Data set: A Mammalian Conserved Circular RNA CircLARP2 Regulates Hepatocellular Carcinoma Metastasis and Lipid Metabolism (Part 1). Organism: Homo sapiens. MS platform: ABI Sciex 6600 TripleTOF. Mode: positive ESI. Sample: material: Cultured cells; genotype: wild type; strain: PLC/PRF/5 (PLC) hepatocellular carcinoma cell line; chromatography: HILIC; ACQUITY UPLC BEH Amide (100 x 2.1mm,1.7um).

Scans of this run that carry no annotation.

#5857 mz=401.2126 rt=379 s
x = np.array([70.0670, 112.0873, 115.0915, 116.0674, 130.0444, 136.0592, 140.0797, 140.0913, 240.1386, 250.0911, 251.0854, 255.1386, 286.1450, 304.1574])
i = np.array([60, 60, 60, 100, 40, 20, 40, 20, 20, 20, 20, 40, 60, 60])

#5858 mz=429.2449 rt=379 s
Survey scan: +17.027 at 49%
x = np.array([46.0632, 70.0611, 70.0658, 116.0689, 140.0830, 213.1338, 255.1206, 255.1408, 259.1021, 274.0900, 332.2068, 342.1459, 342.1901, 429.2499])
i = np.array([9, 18, 9, 9, 18, 9, 9, 9, 9, 9, 18, 18, 18, 100])

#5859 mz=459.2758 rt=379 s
x = np.array([86.0921, 130.0925, 189.1533, 279.0465, 280.1156, 459.2760])
i = np.array([5, 5, 10, 5, 5, 100])

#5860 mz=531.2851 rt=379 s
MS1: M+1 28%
x = np.array([104.1115, 120.0601, 183.1163, 221.0300, 258.1078, 274.1853, 274.1970, 280.0874, 429.2674, 459.2790, 461.2687, 500.2429, 500.2963, 500.3183])
i = np.array([40, 20, 20, 20, 100, 40, 20, 40, 20, 20, 20, 20, 80, 40])

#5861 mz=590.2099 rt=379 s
x = np.array([104.0985, 221.0091, 280.0898, 296.0657, 298.0517, 298.0663, 416.2401, 531.3040, 562.3470])
i = np.array([10, 10, 100, 19, 10, 10, 10, 10, 10])

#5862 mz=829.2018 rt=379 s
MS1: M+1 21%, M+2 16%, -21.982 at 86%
x = np.array([104.1057, 280.0780, 280.0874, 280.0945, 537.1665, 537.1893, 537.2251, 564.1279, 572.1128, 572.1262])
i = np.array([27, 14, 27, 27, 14, 27, 14, 14, 100, 27])

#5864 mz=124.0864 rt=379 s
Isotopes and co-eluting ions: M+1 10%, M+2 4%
x = np.array([42.0316, 55.0393, 56.0520, 66.0288, 69.0474, 81.0417, 81.0468, 82.0531, 83.0631, 83.0707, 95.0591, 96.0674, 124.0889])
i = np.array([25, 25, 75, 25, 25, 50, 25, 75, 100, 25, 25, 25, 50])

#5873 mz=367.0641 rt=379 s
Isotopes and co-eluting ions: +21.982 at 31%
x = np.array([70.0658, 111.9668, 138.9808, 150.9813, 165.9838, 166.9937, 168.0031, 178.9831, 185.0362, 233.0257, 235.0486, 250.0577, 262.0577, 277.0735])
i = np.array([3, 3, 6, 10, 13, 6, 100, 6, 6, 6, 6, 16, 10, 10])

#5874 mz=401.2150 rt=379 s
x = np.array([70.0646, 97.0298, 112.0873, 115.0870, 116.0705, 140.0780, 140.0896, 255.1206, 255.1543, 268.1367, 286.1236, 286.1474, 304.1574, 304.1696])
i = np.array([67, 33, 100, 67, 67, 67, 100, 67, 67, 67, 67, 100, 100, 67])

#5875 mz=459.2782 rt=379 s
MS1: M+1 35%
x = np.array([86.0948, 130.0845, 156.0705, 189.1494, 189.1610, 219.0020, 245.1116, 279.0160, 279.0301, 279.0489, 441.2519, 459.2729])
i = np.array([6, 6, 6, 6, 18, 6, 6, 6, 6, 18, 6, 100])

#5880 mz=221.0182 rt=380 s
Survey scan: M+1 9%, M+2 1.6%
x = np.array([61.0519, 87.0453])
i = np.array([50, 100])

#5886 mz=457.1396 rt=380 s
x = np.array([70.0635, 86.0935, 104.1072, 198.9716, 200.0395, 221.0134, 242.1747, 262.1533, 279.2274, 280.0851, 439.2323])
i = np.array([6, 9, 44, 15, 9, 63, 3, 3, 3, 100, 3])

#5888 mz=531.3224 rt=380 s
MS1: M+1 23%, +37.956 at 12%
x = np.array([104.1057, 172.1115, 189.1205, 240.1234, 258.1010, 258.1213, 258.1417, 274.1924, 280.0663, 280.0804, 280.0969, 310.1517, 500.2807, 531.3235])
i = np.array([9, 9, 4, 9, 13, 4, 4, 4, 4, 4, 9, 4, 13, 100])

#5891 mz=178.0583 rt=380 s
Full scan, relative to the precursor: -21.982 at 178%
x = np.array([70.0646, 91.0510, 133.0291, 178.0557])
i = np.array([100, 100, 100, 100])

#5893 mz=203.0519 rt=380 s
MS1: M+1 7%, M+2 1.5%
x = np.array([43.0305, 58.9955, 70.0646, 71.0573, 74.0689, 76.0361, 86.9929, 98.0638, 100.0244, 114.0927, 116.0114, 158.1242])
i = np.array([25, 75, 100, 25, 25, 50, 50, 25, 75, 25, 50, 25])

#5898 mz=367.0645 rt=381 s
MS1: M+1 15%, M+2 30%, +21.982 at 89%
x = np.array([150.9710, 165.9929, 166.9901, 166.9992, 168.0067, 168.9990, 178.9982, 233.0257, 250.0622, 260.0484, 260.0643, 262.0441, 277.0759, 323.0807])
i = np.array([9, 7, 5, 5, 100, 5, 5, 5, 9, 7, 5, 9, 7, 7])

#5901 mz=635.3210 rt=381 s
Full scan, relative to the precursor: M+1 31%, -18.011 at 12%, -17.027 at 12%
x = np.array([104.1057, 221.0154, 235.9932, 280.0780, 280.0992, 281.0949, 306.0646, 370.0500, 370.0663, 389.0479, 500.0576, 500.0953, 618.2761, 618.3320])
i = np.array([33, 33, 67, 33, 33, 67, 33, 67, 33, 33, 67, 67, 100, 67])

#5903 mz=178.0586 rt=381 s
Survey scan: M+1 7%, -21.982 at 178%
x = np.array([133.0340, 133.0437])
i = np.array([100, 100])

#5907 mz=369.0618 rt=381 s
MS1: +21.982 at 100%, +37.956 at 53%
x = np.array([59.0613, 136.0674, 142.9868, 152.9700, 157.1044, 167.1118, 167.9830, 168.0067, 170.0016, 252.0482, 252.0706, 264.0337, 264.0611, 325.0639])
i = np.array([5, 5, 5, 14, 5, 5, 14, 5, 100, 14, 9, 9, 14, 9])

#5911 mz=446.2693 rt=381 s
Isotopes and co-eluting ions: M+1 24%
x = np.array([132.1053, 168.1215, 169.0885, 169.1068, 211.1158, 219.1330, 228.1350, 228.1478, 246.1467, 298.1609, 315.1733, 333.1833, 411.2410, 428.2607])
i = np.array([13, 13, 13, 13, 80, 27, 20, 27, 20, 20, 20, 100, 20, 20])

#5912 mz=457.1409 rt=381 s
x = np.array([86.0974, 86.1039, 104.1014, 198.9736, 200.0295, 200.0415, 221.0154, 242.9954, 244.0853, 279.2086, 280.0921, 288.0546, 302.0705, 358.1186])
i = np.array([5, 4, 28, 12, 9, 25, 47, 2, 2, 2, 100, 2, 2, 2])

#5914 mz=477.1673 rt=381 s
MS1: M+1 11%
x = np.array([86.0948, 104.1014, 206.0544, 221.0112, 280.0968, 467.1301, 477.1696])
i = np.array([8, 25, 8, 33, 100, 8, 16])

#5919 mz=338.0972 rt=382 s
x = np.array([69.0672, 86.0935, 86.0987, 95.0920, 104.1029, 111.1164, 136.0755, 146.9850, 157.1097, 221.0029, 221.0259, 279.0278])
i = np.array([7, 14, 14, 7, 7, 7, 14, 100, 7, 7, 21, 14])

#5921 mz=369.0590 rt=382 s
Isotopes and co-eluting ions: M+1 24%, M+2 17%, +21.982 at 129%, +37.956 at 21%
x = np.array([152.9735, 167.9812, 168.9771, 169.0063, 170.0034, 198.0075, 235.0227, 237.0521, 252.0460, 262.0441, 264.0451, 279.0865, 281.0831, 296.0512])
i = np.array([12, 8, 8, 8, 100, 8, 8, 8, 8, 8, 8, 8, 8, 8])

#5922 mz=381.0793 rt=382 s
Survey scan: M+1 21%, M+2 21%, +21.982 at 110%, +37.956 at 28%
x = np.array([104.1029, 168.0031, 169.0118, 180.0054, 182.0170, 221.0259, 247.0316, 247.0536, 249.0566, 264.0565, 264.0839, 276.0687, 291.0938, 296.0561])
i = np.array([9, 46, 9, 27, 100, 9, 9, 9, 9, 9, 9, 27, 18, 18])

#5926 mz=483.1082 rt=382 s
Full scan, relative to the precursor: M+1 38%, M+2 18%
x = np.array([104.1043, 221.0071, 221.0217, 236.9937, 280.0898, 296.0633, 296.0754, 296.0948, 446.2546, 483.1092])
i = np.array([19, 9, 9, 9, 28, 28, 19, 9, 9, 100])

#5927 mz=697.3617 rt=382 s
x = np.array([70.0635, 167.1100, 216.0280, 383.1858, 407.0002, 407.0201, 440.2548, 460.1829, 468.2758, 496.2468, 496.2687, 632.6565, 675.3103, 697.3611])
i = np.array([2, 2, 2, 2, 2, 2, 5, 2, 2, 5, 2, 5, 5, 100])

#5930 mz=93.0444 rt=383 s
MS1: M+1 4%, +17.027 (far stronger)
x = np.array([66.0334])
i = np.array([100])

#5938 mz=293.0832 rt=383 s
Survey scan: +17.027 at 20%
x = np.array([119.9985, 205.9798])
i = np.array([50, 100])

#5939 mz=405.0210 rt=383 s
x = np.array([75.0566, 95.0619, 110.0658, 152.0278, 235.9802, 237.9856, 238.0051, 249.9512, 249.9601, 249.9800, 250.9541, 251.9725, 251.9926, 361.1487])
i = np.array([9, 9, 9, 19, 19, 28, 19, 37, 19, 28, 19, 100, 28, 19])

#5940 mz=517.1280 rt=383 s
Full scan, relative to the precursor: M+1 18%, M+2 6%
x = np.array([86.0961, 86.1039, 104.1086, 129.1007, 206.0565, 211.1179, 221.0217, 260.0236, 279.2133, 280.0945, 305.0870, 456.0715, 487.1701, 517.1287])
i = np.array([3, 1, 19, 1, 1, 1, 21, 1, 1, 100, 1, 1, 1, 6])

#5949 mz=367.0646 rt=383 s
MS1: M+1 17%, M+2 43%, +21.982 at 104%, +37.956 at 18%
x = np.array([83.0580, 110.0716, 138.9776, 138.9858, 150.9744, 165.9947, 168.0067, 178.9907, 233.0322, 250.0712, 260.0439, 262.0555, 277.0713, 323.0782])
i = np.array([4, 3, 3, 3, 5, 10, 100, 4, 4, 8, 7, 11, 7, 5])

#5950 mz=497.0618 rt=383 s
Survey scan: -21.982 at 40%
x = np.array([106.0214, 167.9812, 185.9818, 198.9737, 216.9688, 216.9916, 242.0063, 242.0195, 260.0303, 280.0922, 369.1667, 436.0017, 436.0399, 497.0549])
i = np.array([1, 11, 1, 19, 1, 1, 3, 3, 100, 3, 3, 7, 4, 15])

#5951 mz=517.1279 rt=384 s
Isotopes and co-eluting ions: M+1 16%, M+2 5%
x = np.array([86.0974, 104.1043, 221.0176, 260.0303, 280.0875, 313.1982])
i = np.array([1, 16, 21, 4, 100, 1])

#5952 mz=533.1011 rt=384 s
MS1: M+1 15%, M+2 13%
x = np.array([86.0961, 104.1072, 157.0922, 221.0238, 236.9851, 275.9917, 280.0898, 295.1332, 296.0682, 298.1367, 298.1586, 315.1659, 315.1834, 400.2700])
i = np.array([4, 19, 4, 8, 8, 4, 54, 4, 100, 4, 4, 8, 4, 4])

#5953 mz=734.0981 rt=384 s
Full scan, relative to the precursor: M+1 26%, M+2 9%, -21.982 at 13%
x = np.array([198.9796, 260.0326, 280.0898, 392.0527, 436.0135, 436.0281, 495.5179, 497.0580, 673.0046, 673.0592, 673.0994, 731.8088, 731.8392, 734.1066])
i = np.array([1, 3, 1, 1, 2, 2, 2, 26, 2, 4, 2, 2, 1, 100])

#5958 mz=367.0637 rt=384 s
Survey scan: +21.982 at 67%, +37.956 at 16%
x = np.array([138.9826, 150.9763, 165.9966, 166.9957, 168.0087, 233.0431, 235.0509, 250.0580, 250.0780, 260.0509, 262.0398, 262.0626, 277.0551, 323.0860])
i = np.array([5, 6, 12, 5, 100, 10, 5, 9, 5, 5, 6, 12, 5, 6])

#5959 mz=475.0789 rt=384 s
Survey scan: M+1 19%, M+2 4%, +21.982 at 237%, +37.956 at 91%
x = np.array([84.0818, 129.0992, 167.9777, 185.9838, 197.1682, 198.9778, 216.1335, 242.0131, 260.0283, 260.2141, 301.1898, 311.2072, 321.9605, 329.2045])
i = np.array([5, 5, 8, 3, 3, 26, 5, 3, 100, 3, 3, 3, 3, 3])

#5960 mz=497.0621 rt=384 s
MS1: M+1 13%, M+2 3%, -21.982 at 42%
x = np.array([106.0244, 167.9814, 185.9991, 198.9778, 242.0218, 259.2064, 260.0260, 361.9666, 374.9539, 422.2193, 436.0050, 436.0314])
i = np.array([2, 7, 2, 22, 3, 2, 100, 2, 2, 2, 5, 3])

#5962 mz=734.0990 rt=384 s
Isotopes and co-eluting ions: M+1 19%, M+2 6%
x = np.array([198.9679, 260.0260, 436.0079, 497.0522, 673.0524, 673.0779, 731.8093, 734.0957])
i = np.array([1, 4, 1, 20, 2, 2, 1, 100])

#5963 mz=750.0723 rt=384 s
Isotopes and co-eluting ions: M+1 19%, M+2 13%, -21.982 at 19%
x = np.array([238.0443, 260.0215, 276.0082, 436.0050, 497.0741, 513.0374, 688.9821, 689.0153, 689.0411, 734.0767, 734.0995, 734.1605, 747.7086, 750.0774])
i = np.array([1, 2, 8, 2, 17, 40, 2, 2, 2, 2, 3, 2, 2, 100])

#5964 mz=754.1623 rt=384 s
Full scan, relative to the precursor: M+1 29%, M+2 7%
x = np.array([86.0883, 104.1058, 221.0115, 221.0261, 280.0995, 435.9844, 497.0553, 517.1259, 517.1707, 539.0153, 693.0824, 737.3508, 750.0697, 754.1547])
i = np.array([2, 11, 4, 7, 100, 2, 7, 17, 9, 2, 2, 2, 7, 95])

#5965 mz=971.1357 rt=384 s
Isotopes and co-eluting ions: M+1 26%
x = np.array([497.0490, 497.0772, 734.0995, 971.1426])
i = np.array([1, 1, 4, 100])

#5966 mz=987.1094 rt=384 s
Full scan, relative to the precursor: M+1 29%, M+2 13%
x = np.array([497.0616, 513.0342, 734.1110, 734.1642, 750.0812, 750.1121, 971.1207, 971.1689, 984.0599])
i = np.array([11, 15, 91, 11, 100, 53, 19, 15, 11])

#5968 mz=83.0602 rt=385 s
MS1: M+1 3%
x = np.array([42.0362, 43.0489, 56.0488, 83.0618])
i = np.array([100, 38, 38, 75])

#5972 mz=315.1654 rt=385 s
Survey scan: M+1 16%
x = np.array([70.0681, 83.0566, 84.0392, 84.0766, 90.0494, 115.0839, 155.0697, 183.0783, 198.1162, 200.1050, 200.1110, 201.0862, 226.1147, 298.1245])
i = np.array([100, 9, 9, 9, 9, 26, 9, 9, 17, 34, 17, 34, 17, 9])

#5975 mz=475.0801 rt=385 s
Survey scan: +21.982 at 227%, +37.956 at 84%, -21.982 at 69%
x = np.array([84.0766, 129.1038, 129.1134, 167.9757, 185.9855, 186.0008, 198.9736, 216.1354, 216.9791, 242.0150, 259.2377, 260.0234, 329.2296, 400.2585])
i = np.array([2, 2, 1, 9, 4, 2, 33, 4, 2, 2, 2, 100, 2, 4])

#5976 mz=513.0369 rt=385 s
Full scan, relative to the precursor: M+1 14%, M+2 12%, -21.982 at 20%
x = np.array([70.0599, 167.9757, 183.9463, 183.9616, 198.9597, 198.9656, 214.9512, 257.9926, 260.0280, 268.1689, 276.0009, 451.9842, 513.0304])
i = np.array([2, 2, 3, 5, 2, 2, 11, 2, 13, 2, 100, 3, 6])

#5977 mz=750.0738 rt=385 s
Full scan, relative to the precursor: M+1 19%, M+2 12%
x = np.array([198.0529, 198.9756, 214.9491, 238.0462, 260.0234, 275.9986, 436.0015, 497.0609, 513.0399, 689.0034, 689.0477, 689.0698, 747.7461, 750.0726])
i = np.array([1, 1, 2, 1, 4, 12, 2, 16, 22, 3, 1, 1, 2, 100])

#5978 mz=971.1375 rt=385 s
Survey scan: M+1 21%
x = np.array([734.0948, 968.1091, 971.1414])
i = np.array([4, 1, 100])

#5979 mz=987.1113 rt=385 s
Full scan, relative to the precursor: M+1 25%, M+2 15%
x = np.array([497.0641, 513.0240, 513.0367, 734.1025, 750.0573, 750.1458, 926.0428, 926.1027, 971.0933, 971.1414, 971.1808, 983.9617, 984.0102, 987.1159])
i = np.array([1, 1, 1, 4, 3, 1, 1, 1, 1, 1, 1, 1, 1, 100])

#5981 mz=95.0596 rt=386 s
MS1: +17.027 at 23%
x = np.array([41.0391, 68.0503])
i = np.array([50, 100])

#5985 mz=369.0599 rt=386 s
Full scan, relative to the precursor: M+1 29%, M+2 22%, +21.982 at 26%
x = np.array([140.9792, 152.9769, 167.9903, 168.0030, 168.9789, 168.9971, 169.9979, 237.0499, 252.0549, 262.0463, 264.0519, 279.0582, 323.0578, 325.0664])
i = np.array([8, 5, 11, 5, 5, 5, 100, 8, 8, 11, 8, 8, 8, 8])

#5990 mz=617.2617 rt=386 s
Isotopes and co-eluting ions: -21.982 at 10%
x = np.array([70.0599, 198.9656, 211.1485, 238.0418, 260.0234, 260.0393, 327.1955, 471.1965, 471.2239, 504.1571, 504.2044, 615.3129, 615.3443, 617.2700])
i = np.array([1, 1, 1, 1, 1, 1, 1, 3, 2, 2, 2, 2, 2, 100])

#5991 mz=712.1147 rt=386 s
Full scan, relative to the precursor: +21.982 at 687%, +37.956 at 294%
x = np.array([194.9936, 222.0193, 238.0331, 260.0302, 435.9986, 436.0250, 497.0609, 589.9937, 617.2316, 617.2769, 651.0187, 651.0581, 651.0904, 712.1109])
i = np.array([2, 2, 2, 4, 4, 4, 100, 5, 4, 4, 5, 7, 4, 13])

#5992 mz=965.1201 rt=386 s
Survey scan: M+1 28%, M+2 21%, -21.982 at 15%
x = np.array([497.0735, 497.0954, 566.8914, 566.9282, 605.9755, 627.9431, 627.9783, 667.0027, 750.0842, 904.0287, 904.0625, 904.1132, 962.1066, 965.1207])
i = np.array([2, 1, 1, 1, 1, 2, 1, 1, 9, 2, 5, 3, 2, 100])

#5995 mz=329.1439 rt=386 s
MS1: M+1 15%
x = np.array([70.0647, 84.0509, 98.9844, 110.0702, 123.0720, 134.0587, 134.0734, 136.0806, 151.0954, 153.1109, 180.0677, 180.0847, 197.1069, 197.1247])
i = np.array([10, 10, 29, 10, 10, 10, 20, 20, 29, 10, 20, 29, 100, 20])

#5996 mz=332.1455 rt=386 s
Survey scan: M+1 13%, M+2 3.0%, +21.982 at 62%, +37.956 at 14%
x = np.array([45.0324, 57.0262, 60.0798, 70.0705, 71.0657, 75.0457, 80.9748, 86.0961, 104.1043, 125.0001, 166.0617, 181.0251, 184.0704, 332.1481])
i = np.array([2, 2, 5, 3, 2, 3, 2, 21, 100, 8, 5, 2, 14, 6])

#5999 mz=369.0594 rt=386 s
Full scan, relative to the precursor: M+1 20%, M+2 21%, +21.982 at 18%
x = np.array([167.9831, 167.9995, 168.0141, 170.0017, 198.0056, 198.0175, 235.0272, 237.0349, 237.1301, 252.0484, 252.0640, 262.0352, 264.0475, 264.0567])
i = np.array([12, 9, 6, 100, 9, 6, 6, 6, 6, 9, 9, 6, 9, 6])

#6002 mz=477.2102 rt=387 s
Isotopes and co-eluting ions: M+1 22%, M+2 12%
x = np.array([112.0873, 172.0728, 174.0582, 175.1129, 227.1027, 252.0997, 260.0304, 260.0440, 261.0284, 262.0283, 269.1088, 287.1373, 459.2130, 477.2067])
i = np.array([24, 12, 24, 48, 12, 12, 24, 12, 12, 24, 12, 24, 24, 100])

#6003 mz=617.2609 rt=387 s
x = np.array([86.0922, 242.1179, 260.0282, 327.2009, 351.1565, 351.1802, 455.2467, 471.2090, 471.2243, 480.2352, 497.0645, 504.1670, 504.2490, 617.2670])
i = np.array([1, 2, 2, 1, 1, 1, 1, 2, 1, 1, 2, 2, 1, 100])

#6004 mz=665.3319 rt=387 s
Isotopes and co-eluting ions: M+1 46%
x = np.array([428.1650, 449.0317, 450.0388, 450.1342, 578.3245, 617.2635, 617.3019, 620.2276, 620.2801, 620.3046, 647.3458, 648.2900, 648.3257, 663.2740])
i = np.array([33, 33, 33, 33, 33, 100, 33, 33, 67, 33, 33, 33, 33, 67])

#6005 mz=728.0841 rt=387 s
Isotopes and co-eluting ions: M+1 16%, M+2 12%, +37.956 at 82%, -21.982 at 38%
x = np.array([275.9848, 276.0058, 390.9045, 451.9636, 451.9965, 513.0340, 513.0594, 525.3257, 544.9199, 605.9725, 665.3239, 666.9959, 667.0250, 728.0846])
i = np.array([8, 15, 8, 15, 8, 100, 62, 8, 15, 30, 8, 22, 37, 56])

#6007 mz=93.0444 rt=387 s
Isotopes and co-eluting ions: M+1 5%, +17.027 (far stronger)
x = np.array([66.0346, 93.0436])
i = np.array([75, 100])

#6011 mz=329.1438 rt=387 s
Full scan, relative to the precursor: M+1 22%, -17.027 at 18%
x = np.array([70.0623, 84.0586, 98.9760, 119.0568, 123.0751, 134.0604, 134.0718, 136.0920, 151.0954, 176.0793, 180.0772, 194.0824, 195.0075, 197.1010])
i = np.array([13, 40, 26, 13, 13, 13, 40, 53, 40, 13, 13, 13, 13, 100])

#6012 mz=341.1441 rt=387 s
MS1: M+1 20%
x = np.array([70.0670, 85.0238, 107.9925, 115.0358, 116.0690, 177.0372, 192.0752, 193.0580, 209.0934, 234.0824, 306.0894, 306.1041, 324.1046, 324.1299])
i = np.array([13, 7, 7, 7, 7, 13, 100, 34, 34, 62, 20, 20, 13, 20])

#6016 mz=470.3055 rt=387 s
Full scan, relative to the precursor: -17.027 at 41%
x = np.array([70.0658, 173.0937, 183.1412, 211.1425, 215.1182, 228.1670, 243.1445, 267.0887, 267.1070, 328.2006, 350.2013, 383.2300, 425.2448, 453.2611])
i = np.array([100, 33, 33, 67, 33, 33, 33, 33, 33, 33, 33, 67, 67, 67])

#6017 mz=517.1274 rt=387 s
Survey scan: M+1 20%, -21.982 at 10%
x = np.array([86.0974, 104.1101, 220.9967, 221.0072, 260.0191, 280.0923, 517.1321])
i = np.array([5, 27, 5, 16, 5, 100, 11])

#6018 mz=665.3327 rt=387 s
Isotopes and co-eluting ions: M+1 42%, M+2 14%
x = np.array([120.0848, 450.0596, 620.3291, 647.3171, 648.2792, 648.3293, 663.2269, 665.3420])
i = np.array([2, 2, 3, 2, 3, 2, 2, 100])

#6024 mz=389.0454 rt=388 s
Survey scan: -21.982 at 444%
x = np.array([84.0844, 101.0714, 168.0013, 187.9666, 189.9892, 207.9955, 217.9904, 225.1164, 233.9684, 233.9834, 234.9754, 235.9846, 252.0907, 328.0324])
i = np.array([11, 11, 11, 21, 21, 11, 11, 11, 21, 32, 11, 100, 21, 21])

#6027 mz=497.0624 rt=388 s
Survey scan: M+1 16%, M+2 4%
x = np.array([106.0229, 156.0811, 167.9812, 167.9976, 198.9677, 242.0194, 259.2311, 260.0326, 361.9636, 436.0017, 436.0340])
i = np.array([3, 3, 17, 7, 22, 3, 3, 100, 3, 7, 7])

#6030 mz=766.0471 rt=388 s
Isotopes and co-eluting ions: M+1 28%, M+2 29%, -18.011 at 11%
x = np.array([275.1310, 276.0034, 291.9697, 291.9841, 382.2017, 497.0643, 513.0020, 513.0306, 513.0784, 528.9778, 529.0101, 529.0295, 529.1814, 704.9930])
i = np.array([20, 40, 60, 40, 20, 20, 60, 100, 40, 20, 60, 40, 20, 20])

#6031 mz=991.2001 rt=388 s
x = np.array([104.1158, 280.0875, 517.1160, 517.1383, 734.0876, 734.1295, 754.1310, 754.1619, 754.2043, 991.1956])
i = np.array([3, 5, 5, 3, 3, 3, 3, 8, 3, 100])

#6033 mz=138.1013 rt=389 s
x = np.array([95.0701])
i = np.array([100])

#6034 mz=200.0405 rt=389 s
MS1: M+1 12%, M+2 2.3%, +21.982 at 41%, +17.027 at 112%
x = np.array([69.0707, 72.0785, 98.9746, 129.0943, 137.0806])
i = np.array([50, 100, 100, 50, 50])

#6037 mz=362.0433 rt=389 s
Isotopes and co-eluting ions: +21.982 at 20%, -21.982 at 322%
x = np.array([70.0646, 71.0716, 74.0604, 85.0289, 86.0909, 104.1072, 122.9925, 152.0208, 154.0355, 159.0834, 201.0385, 233.0021, 266.9829, 284.9862])
i = np.array([67, 33, 33, 33, 33, 67, 33, 33, 33, 33, 67, 100, 67, 67])

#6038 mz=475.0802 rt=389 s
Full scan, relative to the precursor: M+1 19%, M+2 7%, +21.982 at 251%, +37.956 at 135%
x = np.array([105.1104, 129.1007, 167.9667, 198.9697, 198.9895, 242.0216, 260.0303, 260.0508, 270.1771])
i = np.array([28, 14, 14, 42, 14, 14, 100, 14, 14])

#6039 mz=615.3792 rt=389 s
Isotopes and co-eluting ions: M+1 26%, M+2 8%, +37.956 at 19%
x = np.array([70.0611, 206.0544, 243.1028, 260.0417, 377.0572, 400.0141, 407.2158, 486.3330, 496.2814, 502.2754, 554.1101, 598.3517, 613.4637])
i = np.array([50, 50, 50, 50, 50, 50, 50, 50, 50, 50, 50, 50, 100])

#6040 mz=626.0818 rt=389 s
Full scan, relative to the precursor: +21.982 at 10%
x = np.array([70.0635, 353.9241, 389.0424, 409.9312, 409.9512, 409.9739, 470.9832, 471.0076, 471.0381, 565.0330, 566.1124, 582.3052, 615.3794])
i = np.array([12, 12, 47, 24, 100, 88, 12, 69, 59, 12, 12, 12, 24])

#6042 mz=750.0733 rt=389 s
x = np.array([136.0625, 276.0034, 497.0424, 497.0831, 497.1113, 513.0465, 513.0688, 566.9150])
i = np.array([40, 80, 80, 40, 40, 100, 100, 20])

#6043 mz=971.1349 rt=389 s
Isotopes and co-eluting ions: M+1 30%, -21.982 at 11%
x = np.array([497.0455, 734.0761, 968.0308, 968.1357])
i = np.array([33, 100, 33, 67])

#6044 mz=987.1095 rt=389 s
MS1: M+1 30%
x = np.array([494.1924, 734.0837, 734.1104, 750.0576, 750.0807, 750.0961, 926.0817, 971.0543, 971.1287, 971.1769, 984.0195, 984.0635])
i = np.array([25, 50, 100, 100, 50, 25, 25, 25, 25, 25, 25, 25])

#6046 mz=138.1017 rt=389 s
x = np.array([95.0564])
i = np.array([100])

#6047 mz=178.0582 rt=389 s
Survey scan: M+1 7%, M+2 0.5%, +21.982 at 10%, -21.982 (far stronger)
x = np.array([91.0564])
i = np.array([100])

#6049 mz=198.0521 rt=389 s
x = np.array([44.0495])
i = np.array([100])

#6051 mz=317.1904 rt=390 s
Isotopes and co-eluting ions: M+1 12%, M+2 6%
x = np.array([87.0545, 88.0340, 196.0626, 203.1419])
i = np.array([100, 100, 100, 100])

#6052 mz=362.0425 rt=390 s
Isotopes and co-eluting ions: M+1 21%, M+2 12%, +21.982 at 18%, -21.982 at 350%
x = np.array([70.0623, 74.0580, 86.0934, 100.0469, 113.0459, 116.0735, 148.0568, 158.0923, 176.1258, 232.9956, 305.0182, 316.1420, 320.0542, 362.0410])
i = np.array([33, 67, 33, 33, 33, 67, 33, 100, 100, 100, 67, 100, 67, 67])

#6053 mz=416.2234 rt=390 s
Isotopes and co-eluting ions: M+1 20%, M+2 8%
x = np.array([70.0646, 84.0392, 86.0974, 101.0770, 111.0394, 129.0448, 143.1112, 154.0616, 156.0687, 158.0905, 175.1127, 175.1220, 286.1402, 416.2286])
i = np.array([20, 20, 20, 20, 20, 20, 20, 20, 20, 20, 60, 20, 40, 100])

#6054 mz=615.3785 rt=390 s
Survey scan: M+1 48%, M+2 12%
x = np.array([70.0611, 86.0921, 200.0335, 407.2242, 597.2761, 598.3240, 598.3927, 613.4704, 615.3757])
i = np.array([3, 3, 3, 7, 3, 3, 3, 3, 100])

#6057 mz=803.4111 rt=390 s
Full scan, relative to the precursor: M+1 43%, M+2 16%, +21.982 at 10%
x = np.array([275.9939, 522.9993, 648.0534, 697.6729, 697.6988, 697.9921, 698.3708, 786.3818, 786.4054, 786.4527])
i = np.array([50, 50, 50, 50, 100, 50, 100, 100, 50, 50])

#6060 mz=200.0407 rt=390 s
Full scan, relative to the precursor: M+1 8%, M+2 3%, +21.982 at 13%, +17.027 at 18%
x = np.array([72.0415, 72.0796, 84.0740, 98.9647, 129.0942, 137.0723, 137.0854])
i = np.array([50, 100, 50, 50, 50, 100, 100])
